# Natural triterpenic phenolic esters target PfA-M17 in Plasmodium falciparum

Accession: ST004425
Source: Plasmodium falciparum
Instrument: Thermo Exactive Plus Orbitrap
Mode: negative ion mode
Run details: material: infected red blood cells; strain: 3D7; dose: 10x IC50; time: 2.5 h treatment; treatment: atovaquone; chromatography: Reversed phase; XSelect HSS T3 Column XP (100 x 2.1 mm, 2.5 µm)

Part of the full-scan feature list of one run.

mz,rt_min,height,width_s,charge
493.365,19.39,6.9e5,8,-
351.205,19.39,6.6e5,4,-
411.250,19.39,5.6e5,19,-
267.208,19.39,5.2e5,6,-
254.176,19.40,5.3e6,5,1
288.218,19.40,3.1e6,4,1
369.276,19.40,2.3e6,6,1
325.250,19.40,2.0e6,5,1
343.296,19.40,1.8e6,7,1
293.187,19.40,1.5e6,6,-
352.213,19.40,1.1e6,7,-
508.375,19.40,1.0e6,3,-
538.423,19.40,1.0e6,4,-
322.202,19.40,1.0e6,6,-
308.187,19.40,9.2e5,22,-
394.307,19.40,8.7e5,6,-
382.224,19.40,8.1e5,16,-
480.344,19.40,7.5e5,7,-
336.195,19.40,7.4e5,4,-
520.365,19.40,5.7e5,3,-
323.198,19.40,5.6e5,4,-
324.195,19.40,5.5e5,3,-
536.407,19.40,5.3e5,3,-
290.197,19.41,2.2e6,20,1
395.256,19.41,9.3e5,37,-
250.181,19.42,7.4e5,7,-
592.542,19.42,7.3e5,3,-
615.532,19.42,6.6e5,3,-
391.273,19.42,6.4e5,3,-
431.334,19.42,6.3e5,4,-
587.501,19.42,5.4e5,4,-
331.122,19.42,5.2e5,3,-
608.537,19.43,4.7e6,3,1
415.318,19.43,2.9e6,7,1
627.532,19.43,2.5e6,4,1
432.331,19.43,1.3e6,3,-
583.506,19.43,1.1e6,4,1
607.506,19.43,9.2e5,5,1
581.490,19.43,8.3e5,3,-
610.553,19.43,7.4e5,6,-
